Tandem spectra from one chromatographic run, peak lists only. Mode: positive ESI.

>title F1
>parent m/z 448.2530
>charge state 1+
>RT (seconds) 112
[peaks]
98.9968 / 2180
109.1235 / 1410
111.0253 / 840
113.0221 / 1913
115.0250 / 1377
123.0180 / 1838
141.0157 / 883
157.1379 / 1113
169.0465 / 2688
187.1178 / 866
204.1779 / 1256
229.0686 / 751
318.1423 / 3820
371.2024 / 1182
381.3161 / 1279
385.2857 / 1040
388.0640 / 774
397.1534 / 826
413.1640 / 4077
429.4707 / 784
430.4462 / 4177
431.2204 / 9999
//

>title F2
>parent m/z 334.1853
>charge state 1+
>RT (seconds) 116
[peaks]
97.0892 / 2120
99.1265 / 1961
101.1160 / 1783
113.1194 / 2098
115.0906 / 1462
123.1340 / 1426
131.0708 / 680
139.1360 / 746
141.0741 / 947
149.1743 / 1492
151.1733 / 727
157.1115 / 1711
167.1867 / 1636
169.1933 / 2783
171.1423 / 3308
204.1990 / 1804
215.1942 / 1081
257.2451 / 1095
271.2151 / 942
299.3009 / 871
316.0954 / 4082
317.2532 / 9999
//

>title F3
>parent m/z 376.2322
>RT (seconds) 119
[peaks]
97.1163 / 1201
99.0597 / 4099
109.0585 / 516
111.0491 / 641
113.1416 / 1153
115.1491 / 604
123.0383 / 568
125.1301 / 449
141.1620 / 508
157.0516 / 5400
168.9882 / 851
171.1798 / 460
215.0788 / 436
246.2028 / 492
299.1951 / 877
301.2454 / 660
313.2678 / 970
316.1898 / 571
331.1248 / 926
341.1556 / 3984
358.3851 / 3112
359.1839 / 9999
//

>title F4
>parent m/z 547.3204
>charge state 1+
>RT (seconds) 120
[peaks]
327.2337 / 606
357.1494 / 611
359.2202 / 574
417.2691 / 1819
427.2270 / 704
445.3656 / 742
449.1178 / 1394
459.3453 / 1025
470.3275 / 566
471.2603 / 783
473.3159 / 745
484.2962 / 733
487.2973 / 1084
489.1608 / 1747
503.3932 / 961
512.2654 / 2339
528.6160 / 2602
529.3579 / 6313
530.2496 / 4421
536.3918 / 741
538.4094 / 1363
547.3197 / 9999
//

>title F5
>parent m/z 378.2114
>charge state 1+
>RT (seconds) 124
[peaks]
99.0637 / 4342
109.1190 / 1204
111.1124 / 3013
113.0146 / 3600
115.0681 / 5158
123.0986 / 3664
137.1029 / 1239
139.0943 / 872
141.0921 / 2909
142.1466 / 1422
155.1656 / 1246
157.0862 / 5815
171.1429 / 1001
191.1279 / 953
231.1153 / 982
248.2054 / 3872
287.0403 / 1211
290.3046 / 1376
318.1224 / 1033
343.2014 / 2317
360.2223 / 9999
361.1874 / 8768
//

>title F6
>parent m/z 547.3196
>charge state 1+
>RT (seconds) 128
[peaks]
259.1752 / 637
285.0854 / 713
303.2178 / 507
341.3383 / 543
357.2641 / 495
359.1578 / 506
377.2068 / 515
417.2901 / 3982
427.1537 / 1661
443.4021 / 566
449.1674 / 1211
459.2853 / 679
470.3111 / 633
471.3578 / 648
487.1794 / 1968
489.3584 / 2018
511.3697 / 702
512.3657 / 1515
528.6913 / 1352
529.3882 / 5126
530.3040 / 4670
547.3259 / 9999
//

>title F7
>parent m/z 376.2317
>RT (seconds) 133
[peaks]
97.1212 / 1054
99.0336 / 3545
109.1210 / 428
111.0308 / 636
113.1030 / 1016
115.0965 / 729
123.1033 / 807
125.0913 / 509
137.1055 / 364
141.1175 / 697
142.1473 / 378
157.0561 / 4460
169.0411 / 767
171.0895 / 419
246.1899 / 436
299.1024 / 603
313.1631 / 643
331.2442 / 775
341.2848 / 3486
357.6510 / 473
358.4126 / 2418
359.1765 / 9999
//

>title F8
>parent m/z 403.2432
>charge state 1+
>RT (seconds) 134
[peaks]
139.1777 / 398
197.2390 / 446
255.1064 / 646
271.1464 / 1018
283.2578 / 1503
284.2533 / 790
291.2617 / 398
305.0934 / 649
326.2586 / 844
329.1922 / 1743
340.2644 / 601
343.1893 / 1294
345.2699 / 953
357.3113 / 1649
359.2675 / 484
361.2953 / 457
367.2408 / 953
368.1617 / 1186
369.1370 / 427
375.3504 / 440
385.1581 / 9999
386.1817 / 8190
//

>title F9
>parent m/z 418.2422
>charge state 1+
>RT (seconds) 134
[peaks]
97.0644 / 6889
99.0436 / 6259
123.0798 / 9999
253.1983 / 4763
275.1605 / 5966
359.1749 / 4797
387.7471 / 5483
400.2696 / 5375
405.0251 / 5019
//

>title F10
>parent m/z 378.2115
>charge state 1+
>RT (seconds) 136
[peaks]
95.1324 / 1152
97.1299 / 4680
99.0955 / 6482
101.0468 / 2780
109.1220 / 1640
115.1201 / 5567
123.0184 / 3079
125.1183 / 1253
137.1614 / 1081
141.1120 / 3625
142.0847 / 1748
155.0609 / 1349
157.0530 / 4170
169.0527 / 1166
171.1911 / 1314
231.1777 / 1058
248.1634 / 5258
315.2543 / 1831
333.2229 / 1265
343.1110 / 2654
360.1782 / 9690
361.1511 / 9999
//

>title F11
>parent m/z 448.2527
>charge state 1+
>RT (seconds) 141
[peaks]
97.0464 / 1378
101.0548 / 786
109.1127 / 1330
111.1382 / 1033
113.1352 / 1374
115.0398 / 1404
123.0404 / 1745
125.0564 / 972
141.0825 / 1202
157.1271 / 1450
169.0588 / 2773
204.0845 / 901
318.2079 / 3432
371.1537 / 1639
381.2574 / 734
385.2754 / 931
403.2552 / 911
413.2094 / 2644
429.3566 / 1091
430.3316 / 3391
431.2036 / 9999
448.2580 / 3337
//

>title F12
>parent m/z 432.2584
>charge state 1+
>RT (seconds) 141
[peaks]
97.0973 / 308
99.0768 / 558
111.0931 / 413
113.0606 / 701
123.1033 / 379
127.1271 / 244
137.1164 / 230
139.1475 / 223
153.1263 / 295
157.0712 / 581
169.0927 / 297
171.1020 / 446
302.3125 / 554
355.2406 / 326
369.2799 / 477
379.1658 / 219
381.2524 / 465
387.2482 / 427
397.2667 / 1240
413.4373 / 329
414.3710 / 1288
415.2643 / 9999
//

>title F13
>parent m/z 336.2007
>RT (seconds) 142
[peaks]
97.1323 / 676
111.0947 / 482
115.1572 / 586
138.1348 / 421
164.1080 / 515
178.1262 / 411
189.1131 / 455
222.2205 / 990
248.1731 / 426
273.1858 / 581
274.1482 / 737
276.2261 / 813
277.1911 / 564
278.2865 / 807
290.2483 / 682
292.2239 / 429
294.1362 / 561
300.3378 / 920
301.1930 / 581
317.3152 / 420
318.2162 / 9999
319.2007 / 2986
//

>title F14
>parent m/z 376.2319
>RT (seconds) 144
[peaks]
97.0706 / 1288
99.0242 / 2966
101.0371 / 494
109.1133 / 371
111.1076 / 752
113.0724 / 974
115.0268 / 607
123.1027 / 717
125.1063 / 518
139.0843 / 420
141.0573 / 497
157.0131 / 5161
169.1725 / 781
185.0607 / 373
246.1575 / 403
299.2433 / 547
301.2083 / 371
313.1905 / 383
316.2353 / 338
341.1923 / 2649
358.3745 / 3069
359.1658 / 9999
//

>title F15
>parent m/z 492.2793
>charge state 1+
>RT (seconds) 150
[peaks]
99.0112 / 876
109.0431 / 1435
111.0193 / 1673
112.9881 / 2090
115.0690 / 1329
123.0619 / 2979
125.0949 / 1136
131.0447 / 842
139.1533 / 1157
141.0467 / 965
157.1205 / 1914
169.1314 / 863
248.0271 / 1769
362.2121 / 6370
415.1396 / 877
425.2982 / 1857
432.2515 / 2655
441.2306 / 1214
457.1333 / 3704
473.4249 / 3505
474.3753 / 9999
475.2228 / 9723
//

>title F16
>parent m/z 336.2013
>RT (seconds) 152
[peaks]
100.9854 / 1365
111.1315 / 803
113.1162 / 854
115.0308 / 687
131.0966 / 637
137.0331 / 679
157.1397 / 833
164.0337 / 550
169.1591 / 596
173.1498 / 540
220.2522 / 571
222.2226 / 860
234.1367 / 542
248.1526 / 1498
269.1815 / 649
276.1140 / 2388
278.2158 / 1289
290.2512 / 855
294.3466 / 584
300.2383 / 1342
318.2811 / 9999
319.1555 / 4896
//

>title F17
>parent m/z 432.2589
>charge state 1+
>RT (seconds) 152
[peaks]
97.1265 / 252
99.0603 / 528
109.1424 / 285
111.0328 / 446
113.0373 / 553
115.0773 / 241
123.0491 / 350
127.0709 / 249
153.0717 / 330
157.0887 / 337
167.1053 / 299
169.0798 / 260
171.1079 / 435
227.1851 / 286
285.1151 / 240
302.2092 / 659
355.1715 / 327
381.1556 / 585
397.2492 / 1089
413.4454 / 276
414.4477 / 881
415.2406 / 9999
//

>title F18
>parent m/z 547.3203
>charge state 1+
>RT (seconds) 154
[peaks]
277.0720 / 797
317.2935 / 803
343.1516 / 848
361.1472 / 1192
363.2300 / 1100
415.2033 / 943
417.1172 / 6390
433.2750 / 819
447.2891 / 1319
459.1991 / 1927
465.1346 / 957
470.3344 / 935
487.3126 / 3730
489.2267 / 2266
503.1742 / 1801
511.2608 / 1173
512.2734 / 2546
528.5760 / 2544
529.4414 / 9999
530.3865 / 5092
536.3085 / 817
538.7490 / 1318
//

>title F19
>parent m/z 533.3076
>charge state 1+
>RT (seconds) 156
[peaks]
255.0957 / 1866
305.1918 / 1068
345.1725 / 1073
359.3694 / 987
361.1678 / 1161
403.2150 / 6276
417.3163 / 1042
419.2043 / 1402
433.2687 / 1828
435.1301 / 1277
445.2074 / 2391
451.0523 / 1449
456.3521 / 1039
459.2328 / 1070
473.2710 / 7718
475.2121 / 3164
489.1975 / 1793
498.3623 / 2996
515.1852 / 9999
516.2997 / 8013
524.0693 / 1313
524.8661 / 7767
//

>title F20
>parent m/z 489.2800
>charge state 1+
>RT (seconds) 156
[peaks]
299.1645 / 1088
331.3432 / 1149
359.1937 / 2979
375.3162 / 1180
385.1451 / 1310
389.2739 / 1443
401.3774 / 2969
407.0261 / 2244
411.3332 / 1215
415.2732 / 1515
427.3667 / 1890
429.2269 / 4000
431.3230 / 3442
443.3639 / 1888
444.8608 / 1284
453.3730 / 1129
454.3896 / 2932
470.7237 / 1409
471.3479 / 9999
472.2866 / 9819
480.2968 / 1458
480.9349 / 9213
//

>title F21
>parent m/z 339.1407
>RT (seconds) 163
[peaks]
123.0763 / 1610
137.1203 / 840
153.1402 / 630
179.1013 / 660
181.0719 / 637
191.1094 / 641
209.1025 / 3594
223.0974 / 1212
225.1374 / 1270
235.1595 / 1103
237.1913 / 697
239.0836 / 1031
251.2552 / 2498
257.1801 / 820
265.2087 / 1621
267.1337 / 940
277.1802 / 1567
279.1163 / 7479
281.1418 / 1706
293.2539 / 1297
303.2562 / 1081
321.1711 / 9999
//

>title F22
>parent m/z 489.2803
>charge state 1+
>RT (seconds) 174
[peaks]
255.1668 / 867
283.2833 / 1177
299.1613 / 1214
357.3143 / 760
359.2140 / 2572
369.3737 / 772
389.2393 / 1027
391.1517 / 1498
401.2672 / 1734
412.4149 / 745
413.2821 / 811
427.3186 / 865
429.2393 / 2045
431.3173 / 1396
443.2816 / 958
445.2873 / 1251
453.1187 / 1177
454.3448 / 2174
470.6746 / 2129
471.3669 / 9999
472.3037 / 9367
480.8570 / 8761
//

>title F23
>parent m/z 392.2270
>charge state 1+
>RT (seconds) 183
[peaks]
97.0467 / 1890
99.0227 / 1946
101.0735 / 939
111.0693 / 941
112.9824 / 2446
115.0753 / 915
123.1087 / 1146
125.0297 / 860
127.0552 / 987
141.1452 / 740
149.0247 / 836
157.0031 / 2816
169.1099 / 865
171.0935 / 873
262.2153 / 1168
329.2910 / 1214
332.2262 / 754
341.1387 / 1082
357.1668 / 3563
373.3415 / 935
374.2273 / 8340
375.1561 / 9999
//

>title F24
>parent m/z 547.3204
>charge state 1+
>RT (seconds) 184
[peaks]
183.1944 / 952
303.1562 / 1008
374.2733 / 994
417.2867 / 4684
433.3964 / 971
443.2900 / 1379
447.3795 / 887
449.2028 / 2216
459.3686 / 1980
473.4166 / 1002
485.3217 / 1345
487.3173 / 2284
489.2690 / 1392
501.4185 / 965
503.3623 / 1121
511.5658 / 924
512.4515 / 1639
515.4346 / 1069
528.6608 / 3580
529.4263 / 9999
530.3366 / 7363
538.6781 / 1605
//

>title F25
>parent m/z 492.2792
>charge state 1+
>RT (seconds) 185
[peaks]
111.0462 / 995
113.0118 / 1485
115.0521 / 724
123.0162 / 1973
125.1019 / 684
137.1447 / 743
139.0805 / 673
157.0542 / 1420
181.1730 / 663
248.1642 / 683
345.0156 / 617
361.2378 / 679
362.2864 / 3294
404.3757 / 675
415.2120 / 881
429.2400 / 1079
432.2013 / 2931
439.1447 / 709
457.2298 / 2396
473.3965 / 1442
474.3792 / 9999
475.2255 / 6412
//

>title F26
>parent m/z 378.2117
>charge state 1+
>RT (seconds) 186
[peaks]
101.1233 / 3942
109.0834 / 1239
111.0904 / 4122
113.0851 / 4643
115.0458 / 5257
123.1034 / 3643
140.9853 / 2270
142.0532 / 1501
155.1687 / 934
157.0740 / 4784
159.1324 / 837
171.0625 / 1253
181.2139 / 932
231.1647 / 1760
248.1553 / 2882
315.1993 / 1231
318.0277 / 1601
320.2048 / 1283
342.2334 / 996
343.2193 / 2542
360.1034 / 9948
361.1978 / 9999
//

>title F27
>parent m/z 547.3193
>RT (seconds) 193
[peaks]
213.2181 / 1052
343.1993 / 1010
359.2071 / 1134
374.3959 / 997
401.2486 / 1067
417.2321 / 5110
427.2779 / 1890
449.0804 / 1848
459.3393 / 2134
470.3186 / 1130
473.5337 / 1245
487.2139 / 2790
489.2483 / 2493
501.5729 / 1327
502.3149 / 1102
503.3080 / 1502
511.5461 / 1914
512.4205 / 3492
528.6778 / 4053
529.4399 / 9999
530.4171 / 7785
538.6492 / 1395
//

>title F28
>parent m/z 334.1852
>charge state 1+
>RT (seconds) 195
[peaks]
101.0807 / 2817
109.1435 / 1783
113.1062 / 2778
115.1427 / 2590
123.0766 / 1396
131.0334 / 749
149.1033 / 2167
155.1610 / 755
157.0806 / 2326
166.9642 / 2084
169.1216 / 3554
171.1469 / 3017
187.1843 / 637
215.1545 / 1064
257.0449 / 605
267.0368 / 898
271.1859 / 1224
276.0900 / 752
298.9387 / 1360
316.2457 / 6049
317.2230 / 9999
334.1883 / 9174
//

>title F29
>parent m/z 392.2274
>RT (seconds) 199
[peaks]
96.9986 / 1602
99.1176 / 2474
101.0971 / 1186
111.0743 / 1403
113.1244 / 3111
115.0254 / 1875
123.0179 / 831
125.0632 / 1193
127.1116 / 1448
153.0317 / 718
157.1615 / 2912
169.1809 / 1252
262.1616 / 1744
280.2106 / 731
332.1874 / 1441
334.2197 / 689
341.3199 / 1095
356.0569 / 717
357.1457 / 2854
373.3124 / 994
374.2988 / 6333
375.2350 / 9999
//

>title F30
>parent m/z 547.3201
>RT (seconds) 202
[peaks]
357.1594 / 1068
359.3534 / 1510
417.3015 / 4656
427.2519 / 1431
433.3726 / 1087
443.2442 / 1445
447.3001 / 1071
449.0767 / 2498
459.2346 / 2879
471.3025 / 1042
473.2365 / 982
485.4451 / 952
487.3708 / 4211
489.3142 / 2449
501.4396 / 1498
503.4304 / 1580
511.4317 / 1371
512.3999 / 2843
528.7321 / 4576
529.4406 / 9999
530.3425 / 9016
538.8943 / 1058
//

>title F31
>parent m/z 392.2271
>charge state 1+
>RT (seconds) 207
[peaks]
97.0702 / 2123
99.1338 / 3008
101.0539 / 927
109.0965 / 914
111.1385 / 1283
113.0682 / 2968
115.0539 / 1348
123.1261 / 1011
125.1507 / 699
149.0698 / 669
157.1041 / 3468
169.1287 / 815
171.1312 / 666
262.2685 / 1035
329.3004 / 1227
332.3049 / 1327
341.1861 / 1702
347.3131 / 751
357.2803 / 3504
373.3623 / 1302
374.2988 / 7175
375.2670 / 9999
//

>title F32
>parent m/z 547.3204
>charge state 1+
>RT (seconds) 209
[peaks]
269.1953 / 1458
416.3634 / 1010
417.2661 / 4653
427.1767 / 1292
431.4664 / 1317
433.2326 / 1084
443.1601 / 1519
449.2245 / 1404
459.1688 / 2598
485.3197 / 1547
487.3302 / 3703
489.3167 / 2094
501.6649 / 1816
503.3609 / 1103
512.3442 / 3070
515.3507 / 1317
528.7620 / 3996
529.4261 / 9999
530.3414 / 8984
536.3765 / 1375
538.6249 / 1294
541.8051 / 1069
//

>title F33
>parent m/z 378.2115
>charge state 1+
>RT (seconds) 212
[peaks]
95.1289 / 1447
97.1139 / 5937
99.0892 / 7261
111.1315 / 3211
117.1201 / 998
123.1547 / 3620
125.1307 / 1236
139.1463 / 1437
141.0711 / 3799
142.1652 / 2602
153.1286 / 1018
157.1689 / 4936
159.1253 / 1384
248.0508 / 2521
256.9439 / 993
315.2445 / 1439
318.1375 / 2228
327.2863 / 1383
343.2841 / 1356
359.4250 / 1458
360.3181 / 7303
361.1766 / 9999
//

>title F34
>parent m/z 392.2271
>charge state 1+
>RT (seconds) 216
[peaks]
97.0720 / 2067
99.0565 / 2895
109.1265 / 863
111.0584 / 871
113.0860 / 2290
114.9962 / 2029
123.0225 / 1005
157.0697 / 2751
167.1776 / 797
169.1172 / 670
262.1896 / 916
280.1871 / 952
315.2666 / 741
329.2650 / 935
332.3161 / 900
341.2849 / 2055
346.2946 / 905
356.2859 / 1372
357.1817 / 3905
374.3108 / 5779
375.1673 / 9999
384.2365 / 896
//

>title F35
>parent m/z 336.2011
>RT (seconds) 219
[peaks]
101.0784 / 1042
111.0865 / 644
115.1006 / 1459
123.0571 / 692
137.0883 / 1221
138.0493 / 599
157.0932 / 533
163.9666 / 633
190.0691 / 560
204.2383 / 558
206.1219 / 577
243.0909 / 593
262.2262 / 662
273.2285 / 569
276.2960 / 1903
278.2307 / 835
290.1571 / 919
291.1547 / 574
300.2148 / 1090
301.1312 / 843
318.2152 / 9999
319.2063 / 5165
//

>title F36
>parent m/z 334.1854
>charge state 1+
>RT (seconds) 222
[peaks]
97.0947 / 4170
99.1380 / 1397
101.0276 / 4328
109.0683 / 2013
111.1187 / 1834
113.1221 / 2314
125.1366 / 1253
127.1458 / 921
131.0266 / 917
141.1052 / 1264
149.0612 / 1959
157.1214 / 2009
167.1292 / 1833
169.1281 / 3665
171.1514 / 3039
183.1785 / 935
215.1316 / 1110
274.1901 / 1177
299.2230 / 2143
306.1274 / 1065
316.3098 / 7616
317.2281 / 9999
//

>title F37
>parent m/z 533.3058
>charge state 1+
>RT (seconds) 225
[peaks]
123.0611 / 1252
255.1664 / 1315
327.1692 / 1470
343.2906 / 2493
345.1415 / 1468
359.3091 / 1397
389.3148 / 1191
403.2824 / 5359
435.1759 / 1321
445.3169 / 2767
456.4603 / 1242
457.3188 / 1836
473.3522 / 4378
475.3637 / 3289
489.3935 / 1614
497.3062 / 2012
498.2519 / 3740
514.7490 / 2114
515.4070 / 9679
516.3463 / 8037
524.9077 / 9999
525.6306 / 1423
//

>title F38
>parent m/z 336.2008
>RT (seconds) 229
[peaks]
97.1118 / 846
99.1178 / 1340
101.1064 / 1094
113.1136 / 766
115.1260 / 1474
123.1227 / 677
131.1086 / 889
151.1999 / 638
156.8587 / 552
195.1350 / 541
196.1970 / 505
206.2404 / 474
222.2623 / 805
248.2477 / 1363
274.2946 / 618
276.2413 / 1197
278.2112 / 789
290.3142 / 882
300.2800 / 600
301.1500 / 767
318.2201 / 9999
319.2110 / 4302
//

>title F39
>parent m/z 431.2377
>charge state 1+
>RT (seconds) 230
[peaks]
97.0316 / 354
99.0259 / 500
111.0737 / 369
112.9988 / 657
115.0563 / 215
123.0651 / 392
125.1520 / 225
127.0411 / 307
137.1360 / 210
141.1065 / 276
153.1114 / 233
157.1083 / 412
169.0127 / 255
171.0286 / 392
302.1085 / 803
355.1357 / 514
369.0928 / 372
381.2132 / 415
387.0876 / 487
397.1359 / 1528
414.3991 / 1085
415.2338 / 9999
//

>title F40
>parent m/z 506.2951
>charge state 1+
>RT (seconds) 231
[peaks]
99.0029 / 1017
111.0976 / 1267
113.0637 / 1124
115.1018 / 756
123.0170 / 2508
139.1368 / 870
141.1242 / 1063
157.0667 / 3395
169.1318 / 1374
171.1365 / 1453
240.8600 / 805
333.2861 / 848
376.1846 / 3282
431.2718 / 1321
443.1535 / 1602
446.4126 / 1218
455.3315 / 1371
470.2279 / 1251
471.2292 / 5870
487.4521 / 1163
488.3932 / 5919
489.2384 / 9999
//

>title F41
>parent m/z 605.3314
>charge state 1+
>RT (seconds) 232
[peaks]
245.1881 / 1881
289.2875 / 1577
343.3111 / 1167
361.2485 / 1494
401.2599 / 1011
405.1855 / 1118
417.3058 / 1276
433.2947 / 1334
475.3709 / 6541
485.2752 / 1034
505.2668 / 1019
507.2565 / 2635
517.3212 / 1896
543.3809 / 1587
545.2335 / 3865
547.2867 / 2661
561.5007 / 1011
569.8080 / 2353
570.5331 / 2375
586.5517 / 4142
587.3986 / 9999
588.4084 / 3629
//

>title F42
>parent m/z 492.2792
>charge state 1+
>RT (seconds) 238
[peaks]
111.0095 / 1053
113.0570 / 1692
123.0940 / 1699
125.0539 / 829
137.0544 / 697
141.1092 / 1263
157.0792 / 1383
248.0849 / 1035
362.2233 / 4623
377.3155 / 734
404.2733 / 812
415.1135 / 1098
417.1356 / 1003
425.2646 / 832
429.2782 / 907
432.2389 / 2919
439.3546 / 884
456.4163 / 902
457.2452 / 3318
473.3736 / 1160
474.3733 / 9999
475.2112 / 6700
//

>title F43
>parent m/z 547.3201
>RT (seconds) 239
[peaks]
269.1333 / 746
341.1967 / 872
343.2484 / 1181
357.3170 / 974
359.1837 / 1082
361.2899 / 741
374.1738 / 864
417.3282 / 4117
449.1271 / 1743
459.3148 / 1356
470.2313 / 1775
471.3722 / 923
487.3189 / 2736
489.3032 / 1283
501.3754 / 1177
503.3998 / 1615
511.2659 / 926
512.3687 / 2843
528.6866 / 2443
529.3926 / 9999
530.4099 / 5639
538.5403 / 2673
//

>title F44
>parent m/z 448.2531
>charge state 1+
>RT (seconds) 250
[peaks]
97.0573 / 1379
99.0313 / 1782
111.0309 / 1141
113.0304 / 1383
115.0467 / 1792
123.0564 / 1398
125.0548 / 987
137.0343 / 978
139.1305 / 654
141.1276 / 1050
157.0840 / 1451
169.0486 / 2839
187.0863 / 973
204.1161 / 1102
301.0982 / 733
318.2133 / 3911
371.1678 / 1448
397.2720 / 1277
413.1760 / 2715
429.4562 / 924
430.3426 / 3415
431.2099 / 9999
//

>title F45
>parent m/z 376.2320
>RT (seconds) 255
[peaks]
97.0842 / 1007
99.0171 / 3733
109.0997 / 462
111.0736 / 601
113.0672 / 908
115.1500 / 943
123.1108 / 570
125.0591 / 666
127.0815 / 488
141.0872 / 453
157.0560 / 6093
169.0847 / 979
171.0098 / 710
246.2182 / 470
299.2093 / 596
316.2528 / 566
331.1984 / 521
340.2143 / 665
341.1422 / 3630
357.2459 / 513
358.3516 / 3506
359.1617 / 9999
//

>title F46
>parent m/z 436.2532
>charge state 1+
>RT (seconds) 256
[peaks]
97.0315 / 2361
99.0146 / 2663
101.0285 / 1204
113.0399 / 1794
115.1145 / 1286
123.0488 / 1514
125.1122 / 912
137.1245 / 931
141.1165 / 1202
157.1108 / 2726
306.2116 / 1262
373.3493 / 1163
376.1857 / 1695
377.2148 / 883
378.2603 / 1077
390.3291 / 871
391.1854 / 934
400.2285 / 1056
401.1981 / 3149
417.3199 / 2249
418.2804 / 9999
419.2149 / 7625
//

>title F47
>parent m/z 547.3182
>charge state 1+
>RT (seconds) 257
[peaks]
123.1436 / 850
362.3086 / 857
374.2555 / 993
415.3847 / 936
417.3484 / 4976
433.2008 / 918
443.3069 / 881
447.3802 / 1038
449.1769 / 1323
459.3386 / 2118
473.2923 / 1400
487.3383 / 2947
489.2852 / 2481
501.2962 / 1674
503.3248 / 1799
511.5248 / 1204
512.4314 / 2900
515.3930 / 1050
528.5605 / 3324
529.3932 / 9999
530.3118 / 8129
538.1826 / 975
//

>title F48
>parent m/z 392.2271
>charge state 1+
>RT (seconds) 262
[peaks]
97.0255 / 2137
99.0697 / 2760
109.1271 / 942
111.0887 / 1268
113.1228 / 2970
115.0773 / 1200
123.0634 / 1315
125.0301 / 840
127.0419 / 1130
149.1494 / 823
154.9593 / 724
157.1643 / 2057
169.2025 / 785
171.0302 / 860
262.2498 / 1334
329.2857 / 856
332.3643 / 700
341.2192 / 1418
356.2383 / 1262
357.2261 / 3793
374.2642 / 7404
375.1490 / 9999
//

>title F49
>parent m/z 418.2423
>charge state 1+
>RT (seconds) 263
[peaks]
109.1011 / 5458
123.0804 / 9999
135.1165 / 5112
151.1122 / 3955
169.0868 / 5746
208.2298 / 3637
249.9226 / 3662
281.2576 / 3991
303.0632 / 3991
359.1491 / 4094
359.1888 / 5419
376.7013 / 3925
401.2247 / 4743
401.2736 / 4975
//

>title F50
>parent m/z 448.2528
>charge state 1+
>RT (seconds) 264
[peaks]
97.1040 / 1509
99.0326 / 1782
101.1274 / 885
109.0985 / 1549
110.9807 / 1060
113.0859 / 1219
115.0475 / 2097
123.0124 / 1747
125.0866 / 736
141.0620 / 1040
157.0625 / 1496
169.0918 / 3242
187.0874 / 853
204.0986 / 1241
318.2024 / 4509
371.1876 / 1506
381.2872 / 806
403.3212 / 757
413.2371 / 3410
429.2460 / 1082
430.3586 / 4106
431.2425 / 9999
//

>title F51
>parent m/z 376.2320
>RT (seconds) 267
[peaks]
97.0837 / 1220
99.0358 / 3147
101.1218 / 393
109.1146 / 589
111.0486 / 708
113.1149 / 1044
115.1556 / 695
123.1131 / 842
137.1472 / 399
141.1663 / 551
157.0229 / 4792
169.1686 / 792
171.0760 / 523
246.2611 / 459
299.0973 / 689
313.1819 / 456
316.2309 / 702
325.2281 / 388
341.1464 / 3623
357.2076 / 435
358.2659 / 2395
359.1478 / 9999
//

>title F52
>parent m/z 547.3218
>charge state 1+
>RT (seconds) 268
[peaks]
245.0913 / 1051
303.2030 / 1152
341.2254 / 908
342.4008 / 856
357.2682 / 1061
417.1726 / 5004
433.2982 / 860
445.4071 / 864
449.1644 / 1465
459.3055 / 2780
471.3258 / 1445
473.2188 / 1055
485.4510 / 1126
487.3447 / 2587
489.3944 / 1913
503.3838 / 1435
511.2541 / 2167
512.2604 / 4670
528.5567 / 3715
529.4265 / 9999
530.4100 / 6436
538.2564 / 1410
//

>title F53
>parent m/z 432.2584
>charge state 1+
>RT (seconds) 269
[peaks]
97.0975 / 417
99.0516 / 356
109.0704 / 204
111.0570 / 433
113.0634 / 515
115.0627 / 191
123.1570 / 461
127.0353 / 503
139.0852 / 197
141.0566 / 243
153.1527 / 262
157.1831 / 347
167.1677 / 259
169.0673 / 247
171.1121 / 518
302.2302 / 660
355.2236 / 479
357.2329 / 204
381.2482 / 522
387.2035 / 214
397.2955 / 1416
415.2473 / 9999
//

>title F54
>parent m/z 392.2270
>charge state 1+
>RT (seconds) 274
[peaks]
95.1258 / 870
97.0859 / 2616
99.0332 / 2857
109.1312 / 1098
113.0318 / 2832
115.0484 / 1924
123.1362 / 1359
125.1101 / 1006
126.9412 / 1289
131.1313 / 861
149.0649 / 1202
157.1317 / 3157
171.1088 / 965
262.1478 / 1116
329.2284 / 1605
332.3542 / 1144
341.2712 / 926
346.2628 / 1110
356.4158 / 1405
357.2561 / 3315
374.3783 / 8165
375.2152 / 9999
//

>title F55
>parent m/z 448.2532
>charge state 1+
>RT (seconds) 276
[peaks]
97.0300 / 1496
99.0325 / 1977
109.0497 / 1306
111.1032 / 888
113.1167 / 1288
115.0895 / 1543
123.1316 / 1579
125.1015 / 903
127.0742 / 779
141.1518 / 1221
157.0789 / 1282
169.0644 / 2859
204.1270 / 1153
301.1713 / 776
318.1138 / 3884
371.2198 / 1216
381.2192 / 1055
385.2329 / 909
413.1755 / 2489
429.4231 / 787
430.4443 / 3513
431.2391 / 9999
//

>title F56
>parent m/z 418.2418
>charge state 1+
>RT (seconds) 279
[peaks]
97.1174 / 801
99.0150 / 1219
111.0782 / 557
113.1142 / 814
115.0608 / 392
123.0821 / 1203
127.1098 / 447
153.1214 / 425
157.0544 / 929
169.1178 / 577
197.1986 / 371
288.2103 / 367
341.2070 / 1189
343.2137 / 395
355.2612 / 396
358.2787 / 485
367.2703 / 439
373.1649 / 743
383.2495 / 2241
399.4869 / 432
400.4044 / 2246
401.1836 / 9999
//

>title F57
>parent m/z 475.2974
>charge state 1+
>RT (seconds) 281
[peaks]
99.1189 / 388
111.0938 / 406
113.0560 / 759
115.0334 / 336
123.0689 / 901
137.1135 / 341
141.0982 / 408
157.0454 / 663
181.0929 / 354
214.9896 / 450
232.0810 / 358
329.2138 / 532
346.1971 / 1354
399.3149 / 720
413.1839 / 604
416.1758 / 357
425.2187 / 419
440.4803 / 346
441.2683 / 2134
457.4615 / 878
458.4744 / 2053
459.2990 / 9999
//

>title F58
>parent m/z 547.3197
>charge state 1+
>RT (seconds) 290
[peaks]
123.1443 / 755
303.2581 / 631
333.0319 / 721
415.3627 / 772
416.2999 / 645
417.2714 / 2221
433.2528 / 605
447.4075 / 681
449.1635 / 838
459.1662 / 1194
470.3701 / 949
471.4101 / 710
485.4405 / 620
487.3090 / 2232
489.3002 / 1328
501.4671 / 564
502.4576 / 594
503.3199 / 621
511.3391 / 1018
512.3681 / 1850
529.2585 / 9999
530.3321 / 5080
//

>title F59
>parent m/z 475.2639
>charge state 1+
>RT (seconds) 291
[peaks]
99.0740 / 416
109.1317 / 371
111.1065 / 393
113.0296 / 695
123.0699 / 851
157.1341 / 718
169.2041 / 294
179.1874 / 311
181.1033 / 355
215.1175 / 429
303.2390 / 309
346.2236 / 1302
399.2776 / 522
401.2641 / 430
413.2830 / 326
416.2435 / 315
420.2851 / 315
431.3041 / 299
441.1817 / 2027
457.4728 / 859
458.4729 / 1961
459.2817 / 9999
//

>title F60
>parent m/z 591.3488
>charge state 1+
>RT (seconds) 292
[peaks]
361.2112 / 980
387.2603 / 911
389.4039 / 896
391.2973 / 965
460.4586 / 1011
461.2884 / 5560
471.3446 / 948
491.3246 / 1325
493.1342 / 1792
503.4158 / 2329
515.2968 / 1241
529.4051 / 940
531.2505 / 4136
533.3867 / 2769
545.3127 / 1591
547.3107 / 1183
555.5572 / 1049
556.3142 / 1641
572.4857 / 908
573.4333 / 9999
574.4701 / 7164
582.4616 / 2743
//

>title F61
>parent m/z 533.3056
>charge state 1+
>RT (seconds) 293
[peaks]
255.1583 / 886
289.1741 / 1062
343.2402 / 1159
345.1821 / 1175
385.3029 / 856
403.2725 / 3416
419.1877 / 1071
435.0614 / 1921
445.3274 / 1518
471.4115 / 1072
473.1926 / 4086
474.8462 / 1727
475.4773 / 2115
487.4248 / 862
489.3504 / 1289
497.2645 / 1506
498.2968 / 2602
501.3391 / 1133
515.2952 / 9999
516.2973 / 6540
522.1895 / 822
524.7672 / 6459
//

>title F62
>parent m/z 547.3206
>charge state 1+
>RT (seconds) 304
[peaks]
245.1522 / 636
343.2857 / 634
349.1488 / 637
359.2673 / 693
417.3267 / 3307
433.1864 / 985
449.1403 / 687
459.3518 / 2084
470.4958 / 903
473.3311 / 1102
484.4620 / 711
485.5069 / 913
487.2249 / 1932
489.2857 / 1962
501.3361 / 835
503.3797 / 1183
511.4083 / 1346
512.3107 / 2883
528.8539 / 3979
529.4546 / 9999
530.3882 / 8538
538.7200 / 976
//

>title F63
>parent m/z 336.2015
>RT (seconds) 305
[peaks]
95.0867 / 608
96.9703 / 1055
99.1064 / 517
101.1001 / 709
113.0814 / 528
115.1209 / 1336
123.1246 / 721
131.1654 / 552
164.2005 / 588
173.0946 / 527
222.2380 / 1333
231.2080 / 528
248.2477 / 886
276.2140 / 691
278.2286 / 628
285.1729 / 463
290.1711 / 654
294.1743 / 761
300.1892 / 1277
301.2136 / 765
318.2475 / 9999
319.2415 / 3038
//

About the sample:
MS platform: LTQ Velos ETD
Study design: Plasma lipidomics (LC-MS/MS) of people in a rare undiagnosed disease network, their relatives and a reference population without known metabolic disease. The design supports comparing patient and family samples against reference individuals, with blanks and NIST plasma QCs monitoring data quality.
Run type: blank
Method: LC-MS/MS lipidomics positive mode
Dataset: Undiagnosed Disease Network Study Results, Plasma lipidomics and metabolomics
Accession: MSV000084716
